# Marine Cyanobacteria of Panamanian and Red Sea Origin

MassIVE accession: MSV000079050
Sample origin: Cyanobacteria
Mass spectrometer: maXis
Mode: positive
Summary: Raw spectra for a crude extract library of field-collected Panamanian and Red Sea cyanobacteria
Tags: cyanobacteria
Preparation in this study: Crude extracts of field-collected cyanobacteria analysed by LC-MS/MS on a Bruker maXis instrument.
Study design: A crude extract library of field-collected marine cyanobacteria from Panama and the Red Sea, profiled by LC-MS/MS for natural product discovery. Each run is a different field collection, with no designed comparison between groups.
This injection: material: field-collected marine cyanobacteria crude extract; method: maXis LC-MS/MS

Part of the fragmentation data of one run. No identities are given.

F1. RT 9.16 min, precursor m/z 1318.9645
strong (>30%): 633.0010 635.0010 668.9766 670.9763 672.9726
medium (5-30%): 597.0256 599.0244 636.9963 666.9796 669.9807 671.5074 671.9774 673.9720 674.9705

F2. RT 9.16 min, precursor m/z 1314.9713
strong (>30%): 633.0023 635.0012 666.9821 668.9796 670.9757 672.9724
medium (5-30%): 595.0286 597.0259 631.0043 634.0057 636.9958 667.9872 669.9803 671.9797

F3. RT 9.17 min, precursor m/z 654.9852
strong (>30%): 651.9926 652.9895
medium (5-30%): 152.0139 237.2273 293.1797 311.1888 561.0384 579.0291 613.0177 615.0137 616.0184 617.0095 650.9934 654.9866

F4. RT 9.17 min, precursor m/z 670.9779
strong (>30%): 287.0828 322.0508 487.0974 489.0960 523.0753 525.0714 526.0736 633.0033 634.9990 668.9757 670.9737
medium (5-30%): 488.1007 636.0040 636.9932

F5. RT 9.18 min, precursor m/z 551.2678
strong (>30%): 551.2653
medium (5-30%): 311.1897 312.1904 460.2250 461.2309 463.2137 495.2671 523.2696 533.2603 534.2682
weak (<5%): 299.1934 471.3673 522.2213 549.3104

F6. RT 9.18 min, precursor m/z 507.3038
strong (>30%): 237.2209 255.2314 507.3029
medium (5-30%): 139.1101 149.1304 164.9893 194.9988 219.2107 220.2141 238.2223 256.2322 473.4314 474.4333 491.4468

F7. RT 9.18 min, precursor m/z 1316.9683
strong (>30%): 632.9999 634.9964 666.9845 668.9780 669.9802 670.9729 672.9723
medium (5-30%): 595.0309 597.0228 599.0189 631.0029 636.9956 671.5029 671.9760

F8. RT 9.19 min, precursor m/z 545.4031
strong (>30%): 311.1880 545.3997
medium (5-30%): 293.1786 294.1856 312.1906 329.1993
weak (<5%): 110.1067 156.0731 222.1337 278.2403 309.1501 330.2062 449.3174 542.4319

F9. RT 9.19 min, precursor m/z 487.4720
strong (>30%): 233.1817 236.1613 473.4327 485.1122 485.2469 485.2850
medium (5-30%): 149.0238 169.0561 237.2224 245.0205 358.2421 405.4018 425.3331 484.3621

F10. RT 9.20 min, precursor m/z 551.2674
strong (>30%): 551.2667
medium (5-30%): 299.1960 311.1880 450.2355 460.2287 461.2394 463.2090 495.2699 523.2689 533.2610 534.2574 549.2508 549.3137
weak (<5%): 463.2498

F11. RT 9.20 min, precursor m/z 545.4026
strong (>30%): 545.4022
medium (5-30%): 293.1802 311.1888 312.1927 329.1966 543.3810
weak (<5%): 171.1339 287.2006 294.1824 330.2050 349.1877 375.2551 421.2269 521.2524

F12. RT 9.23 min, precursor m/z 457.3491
strong (>30%): 457.3464
medium (5-30%): 119.0869 174.1469 194.1444 455.3059 455.3462
weak (<5%): 121.0685 275.2766 382.3152 393.3600 410.3508 413.2728 439.3866 454.3024

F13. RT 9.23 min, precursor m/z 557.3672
strong (>30%): 557.3666
medium (5-30%): 299.1956 300.1990 326.1525 430.2630 537.3898 554.4547 555.3828
weak (<5%): 230.1280 234.2279 263.7162 313.2167 461.4088 487.4716

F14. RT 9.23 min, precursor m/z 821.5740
strong (>30%): 126.0559 144.0651 350.2679 493.3315 641.5080 642.5153 659.5229 660.5244 821.5700
medium (5-30%): 332.2529 338.2698 380.2761 398.2898 495.3524

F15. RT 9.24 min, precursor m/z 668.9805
strong (>30%): 335.2563 353.2650 509.4527 625.4639 626.4767 631.0027 634.9929 667.3082 667.4092 668.9798
medium (5-30%): 465.3990 507.4388 527.0679 665.4484

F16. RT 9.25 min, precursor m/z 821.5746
strong (>30%): 126.0536 144.0652 350.2677 641.5074 642.5129 659.5168 821.5717
medium (5-30%): 226.2189 320.2615 321.2614 338.2693 380.2787 495.3461 660.5205

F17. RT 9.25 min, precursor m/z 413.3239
strong (>30%): 413.3235
medium (5-30%): 145.1072 153.0642 230.1005 296.1831 353.3156 376.3172 411.2869
weak (<5%): 245.1599 301.1031 371.2365 372.2429 377.3176 410.2428

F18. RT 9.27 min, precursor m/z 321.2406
strong (>30%): 321.2401
medium (5-30%): 89.8907 109.0991 125.1352 179.1399 182.1282 221.1290 225.0474 319.1994 319.2251

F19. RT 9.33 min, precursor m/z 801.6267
strong (>30%): 293.1802 311.1892 329.2003 547.4030 548.4041
medium (5-30%): 294.1767 312.1938 324.6632 330.2055 473.2650 473.3235 549.3904 549.4197 687.4376

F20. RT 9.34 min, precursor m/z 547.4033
strong (>30%): 293.1808 311.1904 329.1986 521.2606 533.2796 545.3998 547.4093
medium (5-30%): 312.1930 420.2322 493.2519 522.2560 544.3665 544.4523 545.3192

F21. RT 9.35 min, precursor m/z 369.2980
strong (>30%): 369.2982
medium (5-30%): 71.9913 123.1223 137.0529 307.8060 350.2515 367.2056 367.2702
weak (<5%): 109.1075 117.0089 198.0842 279.1907 311.1191 367.1623

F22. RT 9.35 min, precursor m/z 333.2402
strong (>30%): 224.1282 239.2363 313.2720 314.2764 333.2408
medium (5-30%): 95.0838 109.1017 195.0869 221.2280 240.2385 257.2458 275.2551 285.2144 311.1926

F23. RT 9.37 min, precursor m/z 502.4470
strong (>30%): 502.4471
weak (<5%): 97.0279 144.1042 151.0754 193.1110 236.1493 237.1489 343.2449 350.2502 378.3362 463.3278 499.2766 500.3329 500.4664

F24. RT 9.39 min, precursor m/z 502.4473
strong (>30%): 502.4460
weak (<5%): 105.0532 112.0877 141.0700 144.0960 157.0736 185.0617 212.0628 218.1460 225.0540 265.2086 313.1835 329.2364 499.3605

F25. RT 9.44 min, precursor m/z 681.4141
strong (>30%): 681.4107
medium (5-30%): 173.0751 280.1417 369.1735 378.2700 391.2273 400.0860 529.3646 535.2593 603.3766 621.3895 663.4048 678.4769 679.4175

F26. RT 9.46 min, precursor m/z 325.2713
strong (>30%): 325.2693
medium (5-30%): 121.1013 136.0441 137.1296 165.1230 179.1421 217.1908 277.2115 278.2151 279.2411 323.2526
weak (<5%): 241.1897 323.1350

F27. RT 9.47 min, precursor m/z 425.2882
strong (>30%): 425.2865
medium (5-30%): 122.0584 141.0087 166.0828 187.1138 320.7265 327.2258 422.2952 423.2712 423.3572 423.4066

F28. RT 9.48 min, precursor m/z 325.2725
strong (>30%): 325.2701
medium (5-30%): 109.0680 109.0998 121.1025 179.1370 203.1321 210.1991 245.2201 277.2163 282.2804 323.1724 323.2594
weak (<5%): 278.2223

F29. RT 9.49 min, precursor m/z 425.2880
strong (>30%): 425.2866
medium (5-30%): 109.1012 120.0792 196.1239 271.1935 327.2316 422.2574 423.2703
weak (<5%): 295.2435 325.2386 325.2678 373.2582 381.3123

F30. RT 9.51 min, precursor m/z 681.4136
strong (>30%): 681.4137
medium (5-30%): 527.3154 603.3814 679.4200
weak (<5%): 109.1022 265.1912 333.2358 381.2352 449.2912 450.2829 467.2932 604.3781 621.3934 663.4045

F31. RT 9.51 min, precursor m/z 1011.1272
strong (>30%): 681.4131 681.9117 682.4147
medium (5-30%): 682.9162 683.4193
weak (<5%): 349.2720 527.3135 528.3131 581.3943 635.0374 659.4366 679.4541 680.1569 681.3032

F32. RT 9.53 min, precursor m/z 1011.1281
strong (>30%): 681.4136 681.9150 682.4162
medium (5-30%): 683.4173
weak (<5%): 352.1907 527.3134 582.4091 641.4297 659.4293 660.4368 681.5714 682.9194 683.9214 684.4242

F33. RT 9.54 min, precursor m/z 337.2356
strong (>30%): 337.2358
medium (5-30%): 141.9954 153.0594 225.0425 295.1234 335.2458
weak (<5%): 333.1562

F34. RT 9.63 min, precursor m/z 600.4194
strong (>30%): 171.1177 319.1944 337.2051 508.3524 600.4172
medium (5-30%): 119.0883 145.1021 146.1028 157.0998 159.1177 173.1321 209.1344 500.2129 509.3635

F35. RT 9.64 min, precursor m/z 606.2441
strong (>30%): 475.2133 500.2139 501.2260 502.2332 515.2498 529.2206 531.2410 550.2605 559.2344 591.2584 603.2284 604.2305 604.4138 606.2394

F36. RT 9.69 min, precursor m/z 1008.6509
strong (>30%): 681.4128 681.9142 682.4143
medium (5-30%): 659.4257 682.9069 683.4255
weak (<5%): 109.0999 527.3133 581.3976 592.8914 642.4352 663.4301 682.0068 692.3206

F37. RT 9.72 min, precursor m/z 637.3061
strong (>30%): 337.0239 393.0860 581.3997 637.3008
medium (5-30%): 119.0857 149.0961 161.0936 219.1731 355.2437 394.0913 411.2607 581.2469 600.4157 635.3718

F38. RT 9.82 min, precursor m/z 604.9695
strong (>30%): 407.4246 443.4493 566.9911 568.9940 602.9706 604.9664
medium (5-30%): 143.0872 216.1576 385.1173 389.4164 408.4247 421.0860 570.9852 601.4136

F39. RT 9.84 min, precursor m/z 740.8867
strong (>30%): 738.8862 740.8845
medium (5-30%): 101.0160 134.9755 207.0836 236.1475 304.0761 368.0537 375.1195 556.9916 557.9018 712.8762 736.8848 738.6271

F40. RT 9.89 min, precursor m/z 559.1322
strong (>30%): 559.1342
medium (5-30%): 119.0702 150.0772 209.0590 223.0648 224.0646 227.0489 261.2419 300.0638 372.0974 374.1074 382.2105 556.4478 557.4998

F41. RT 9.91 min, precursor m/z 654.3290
strong (>30%): 393.0842 581.2445 637.3035 638.3111
medium (5-30%): 337.0212 338.0253 347.2545 525.1802 526.1793 527.1820 575.2725 582.2445 639.3230 651.4148

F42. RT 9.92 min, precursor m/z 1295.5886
strong (>30%): 659.2864 660.2906
medium (5-30%): 637.3036 638.3140 654.3277 661.2893 977.4575 977.9391 1295.5850
weak (<5%): 581.2379 659.5305 978.4415 978.9530 979.4282

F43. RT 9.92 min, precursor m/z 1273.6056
strong (>30%): 581.2408 637.3057
medium (5-30%): 582.2429 638.3066 639.2914 640.2913 1273.6085
weak (<5%): 525.1827 583.2555 627.4596 636.4095 638.3907 641.2892 659.2915

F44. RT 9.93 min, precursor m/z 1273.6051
strong (>30%): 581.2433 637.3051 638.3089
medium (5-30%): 582.2463 639.2839 640.2917 1273.6057
weak (<5%): 525.1805 581.3098 583.2509 635.2971 636.2985 641.2935 659.2910

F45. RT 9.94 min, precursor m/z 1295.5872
strong (>30%): 659.2880 660.2903
medium (5-30%): 637.3030 638.3073 639.3128 654.3312 661.2919 677.2860 977.4325 977.9356 978.4429 1295.5817
weak (<5%): 664.3983 978.9428

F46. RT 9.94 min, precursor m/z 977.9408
strong (>30%): 347.2557 659.2873 660.2880
medium (5-30%): 339.2598 339.2940 345.1689 520.3025 637.3058 638.3073 654.3342 656.3412 661.2908 975.5759 977.9404

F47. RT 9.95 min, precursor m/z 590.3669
strong (>30%): 461.2273 533.2530 534.2571
medium (5-30%): 97.0276 447.2124 459.2193 460.2246 462.2390 485.2262 490.2435 505.2222 564.2502 587.4005 590.3676

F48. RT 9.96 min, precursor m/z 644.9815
strong (>30%): 642.9803 644.9808
medium (5-30%): 129.0690 168.0344 230.0855 254.0821 269.0511 390.0476 464.0070 471.0719 499.9706 543.0138 608.9990 611.0062

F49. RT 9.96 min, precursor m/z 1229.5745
strong (>30%): 593.2749 594.2798
medium (5-30%): 591.2557 595.2836
weak (<5%): 553.0473 557.9903 583.2844 589.2372 590.3645 592.2591 593.4026 593.9819 594.4876 596.2766

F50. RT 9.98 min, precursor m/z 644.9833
strong (>30%): 642.9818 644.9805
medium (5-30%): 193.1020 281.0873 390.0478 392.0443 426.0266 428.0186 462.0018 507.0385 607.0005 609.0027
weak (<5%): 265.0510 318.0967

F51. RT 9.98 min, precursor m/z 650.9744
strong (>30%): 648.9747
medium (5-30%): 264.0235 430.0274 432.0221 465.9957 501.9741 545.9995 580.9874 581.9813 611.0006 614.9991 646.9800 647.9839 650.9767

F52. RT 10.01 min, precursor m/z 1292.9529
strong (>30%): 644.9816 645.9815 646.9777 647.9792 648.9759
medium (5-30%): 577.0011 580.9938 609.0041 611.0022 642.9831 643.9879 649.9736 650.9688 651.9858

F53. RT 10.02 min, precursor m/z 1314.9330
strong (>30%): 595.0052 597.0073 630.9865 634.9759 666.9624 667.9625 668.9575 669.9596 670.9554
medium (5-30%): 559.0308 593.0179 632.9844 664.9665 672.9568

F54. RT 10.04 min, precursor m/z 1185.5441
strong (>30%): 593.2756 594.2806
medium (5-30%): 537.3335 591.2712 595.2833
weak (<5%): 339.2924 534.3125 535.3486 538.3315 589.2377 591.2413 591.4974 596.2522

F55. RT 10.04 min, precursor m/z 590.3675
strong (>30%): 533.2551
medium (5-30%): 447.2167 460.2253 461.2325 505.2244 534.2579 564.2354
weak (<5%): 431.1856 462.2337 487.2478 492.2500 506.2254 561.2504 565.2825

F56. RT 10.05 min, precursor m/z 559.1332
strong (>30%): 559.1326
medium (5-30%): 227.0426
weak (<5%): 207.0310 223.0638 225.0572 270.0028 283.0523 285.0107 299.0648 301.0618 357.0664 358.0661 372.1044 373.0975

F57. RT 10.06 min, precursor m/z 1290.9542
strong (>30%): 642.9844 644.9817 646.9791 648.9763
medium (5-30%): 609.0049 611.0035 643.9902 645.9850 647.9820 649.9797 650.9730
weak (<5%): 573.0287 607.0099 616.9666

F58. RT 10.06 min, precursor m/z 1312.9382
strong (>30%): 630.9849 632.9825 664.9662 666.9634 667.9670 668.9621 670.9599
medium (5-30%): 593.0128 595.0124 597.0119 628.9907 634.9785 669.9673 672.9546

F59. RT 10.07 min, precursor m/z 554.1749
strong (>30%): 223.0642 299.0614 371.1021 372.1021
medium (5-30%): 207.0315 224.0650 225.0439 266.9998 281.0516 285.0110 297.0835 355.0706 357.0686 373.0991

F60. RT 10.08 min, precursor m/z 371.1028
strong (>30%): 285.0103 355.0709
medium (5-30%): 265.0167 266.9999 267.9998 268.9792 269.9757 281.0507 286.0103 287.0078 299.0592 356.0710 357.0681 371.1046

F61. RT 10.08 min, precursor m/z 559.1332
strong (>30%): 559.1320
medium (5-30%): 373.1013
weak (<5%): 223.0637 224.0629 225.0610 226.0479 227.0436 301.0613 356.0720 357.0725 358.0646 371.1032 372.1036 374.1015

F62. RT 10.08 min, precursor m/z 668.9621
strong (>30%): 485.0835 487.0797 523.0579 630.9875 632.9822 634.9783 666.9622 668.9616
medium (5-30%): 320.0363 521.0572 525.0524 595.0075 631.9897 633.9880

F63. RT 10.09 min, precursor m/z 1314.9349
strong (>30%): 595.0099 630.9881 632.9833 666.9634 668.9604 670.9594
medium (5-30%): 597.0089 631.9907 634.9807 664.9642 667.9683 669.9634 671.9574 672.9548

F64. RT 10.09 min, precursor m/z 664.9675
strong (>30%): 320.0367 485.0826 521.0599 628.9903 630.9858 631.9906 632.9822 664.9653
medium (5-30%): 285.0683 486.0872 487.0822 523.0551 595.0112 629.9937

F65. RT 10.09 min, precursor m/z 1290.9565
strong (>30%): 642.9845 644.9807 645.9832 646.9787 647.9822 648.9767
medium (5-30%): 573.0222 607.0070 609.0044 611.0007 613.0065 643.9854 649.9757 650.9684

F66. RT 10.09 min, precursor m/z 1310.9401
strong (>30%): 630.9860 632.9844 664.9650 666.9638 668.9600 670.9566
medium (5-30%): 593.0115 595.0100 597.0059 628.9896 631.9886 634.9817 667.9651 669.9637

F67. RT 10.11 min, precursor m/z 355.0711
strong (>30%): 105.0690 122.0984 139.1093 177.1645 219.2169 237.2191 266.2510 266.9963 285.0090 286.0091 352.2887 353.2667 353.2930 355.0729

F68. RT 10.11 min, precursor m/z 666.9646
strong (>30%): 485.0842 487.0778 523.0612 628.9886 630.9880 632.9852 666.9618
medium (5-30%): 285.0659 320.0321 521.0571 525.0536 631.9838 633.9817 664.9622

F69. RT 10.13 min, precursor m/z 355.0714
strong (>30%): 105.0706 111.0829 153.1347 163.1492 237.2199 285.0072 303.3030 321.3163 353.2929 355.0734
medium (5-30%): 139.1112 209.1872 247.2437 268.9782

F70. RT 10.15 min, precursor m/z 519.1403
strong (>30%): 281.0508 299.0626
medium (5-30%): 147.0652 149.0447 282.0514 300.0619 301.0598 344.9759 359.0273 415.0370 416.0375 503.1085 504.1071 516.3309

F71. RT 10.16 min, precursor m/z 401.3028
strong (>30%): 401.3033
medium (5-30%): 143.0674 158.9887 173.0892 191.1085 195.1214 218.1150 237.1632 267.1733 341.2956 361.2645 399.2461 399.2819 399.3297

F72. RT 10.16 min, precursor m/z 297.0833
strong (>30%): 257.2481
medium (5-30%): 239.2371 258.2497 275.2583
weak (<5%): 95.0838 103.0750 107.0898 109.1010 221.2253 240.2394 266.9980 276.2616 281.0507 283.0331

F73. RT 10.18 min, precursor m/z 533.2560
strong (>30%): 223.0622 225.0425 281.0513 285.0102 299.0624 355.0707 371.1013 533.2547
medium (5-30%): 207.0319 266.9985 268.9788 297.0824 515.2448 516.2466

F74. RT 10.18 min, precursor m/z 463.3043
strong (>30%): 463.3042
medium (5-30%): 105.0687 225.0471 299.0586 300.0580 427.3518 445.3654 446.3639 461.3206
weak (<5%): 172.0822 186.0985 219.1061 351.1790 409.3415

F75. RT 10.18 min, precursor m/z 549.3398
strong (>30%): 549.3378
medium (5-30%): 151.0725 225.0431 266.9978 299.0589 371.1012 377.1906 417.3709 435.2525 461.2358 521.2440 533.2771 546.3802 547.3890

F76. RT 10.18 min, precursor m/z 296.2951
strong (>30%): 257.2485 296.2950
medium (5-30%): 239.2368 240.2380 258.2513 275.2580
weak (<5%): 109.1014 121.0997 123.1144 137.1324 151.1495 221.2241 275.2997 276.2618

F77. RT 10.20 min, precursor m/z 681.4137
strong (>30%): 681.4114
medium (5-30%): 527.3141 603.3793 604.3783 621.3862
weak (<5%): 236.1490 267.1666 467.2909 468.2904 509.3034 529.3170 589.3459 622.3845 679.5864

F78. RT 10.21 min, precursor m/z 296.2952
strong (>30%): 257.2480 296.2954
medium (5-30%): 95.0877 239.2359 258.2502 275.2566
weak (<5%): 97.0989 109.1013 114.0896 127.1498 215.2017 221.2334 240.2393 276.2584

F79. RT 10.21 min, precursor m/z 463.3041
strong (>30%): 463.3026
medium (5-30%): 461.2872 461.3198 461.3514
weak (<5%): 153.0862 169.1017 192.0948 201.1239 270.1788 351.1768 409.3440 423.2925 427.3550 460.3687

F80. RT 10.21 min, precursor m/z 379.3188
strong (>30%): 379.3177
medium (5-30%): 157.1020 197.7927 212.0830 333.2587 361.3184 377.2632 377.2943
weak (<5%): 105.0715 131.0915 146.1131 155.1325 201.0982 340.3295

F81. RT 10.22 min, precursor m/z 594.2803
strong (>30%): 533.2551 534.2568 594.2777
medium (5-30%): 447.2150 459.2151 460.2244 461.2305 492.2492 505.2207 535.2571 565.2767 591.2507 591.3290 592.2526

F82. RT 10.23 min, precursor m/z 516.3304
strong (>30%): 516.3286
medium (5-30%): 175.1080 202.1207 239.2378 257.2490 344.1826 513.3621
weak (<5%): 119.0483 147.0602 220.1348 258.2491 261.1180 456.2984 514.3964

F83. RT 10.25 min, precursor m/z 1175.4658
strong (>30%): 587.2272 588.2324 589.2441
medium (5-30%): 590.2460
weak (<5%): 519.2960 520.3065 533.2525 535.2795 557.2219 591.2466 593.2734 682.4155 772.0126 1175.4604

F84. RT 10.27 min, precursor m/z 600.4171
strong (>30%): 508.3524 509.3551 600.4154
medium (5-30%): 119.0859 133.0997 145.1004 157.1011 159.1162 171.1164 173.1315 183.1153 187.1464 221.1325 274.1501

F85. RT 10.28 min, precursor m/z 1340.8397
strong (>30%): 681.4124 682.4146
medium (5-30%): 683.4163 1340.8370
weak (<5%): 527.3140 529.3219 535.2694 536.2909 593.2874 603.3734 663.4122 684.4201 687.3891 761.5059

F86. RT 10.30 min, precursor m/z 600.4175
strong (>30%): 508.3555 600.4169
medium (5-30%): 133.1004 143.0840 157.1019 159.1151 171.1151 173.1330 183.1175 195.1170 197.1331 199.1463 217.1597 509.3580

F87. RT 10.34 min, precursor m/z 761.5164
strong (>30%): 500.3942 761.5165
medium (5-30%): 171.1155 184.0734 236.1471 268.2014 401.3001 481.3255 482.3859 483.3828 673.5334 674.5350 686.5678 759.5566

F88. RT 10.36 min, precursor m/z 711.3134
strong (>30%): 353.3016 679.2838 680.2898 711.3118
medium (5-30%): 159.1158 236.0736 293.2477 354.3074 357.1390 381.2979 474.3788 647.2562 681.2831 709.6066

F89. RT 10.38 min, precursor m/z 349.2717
strong (>30%): 349.2707
medium (5-30%): 105.0693 109.0320 109.0992 121.0993 140.8271 185.1468 189.1595 303.6712 306.2773
weak (<5%): 156.1052 347.3024

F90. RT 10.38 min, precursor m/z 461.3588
strong (>30%): 461.3601
medium (5-30%): 149.0945 177.0909 223.0641 297.0796 321.2221 372.0991 458.2788 459.3523
weak (<5%): 139.0751 219.1404 293.1281 316.1946 459.3146

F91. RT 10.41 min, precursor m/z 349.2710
strong (>30%): 349.2710
medium (5-30%): 119.0859 163.0395 277.2207 306.2869 331.2724 347.1805 347.2454 347.2881
weak (<5%): 347.3155
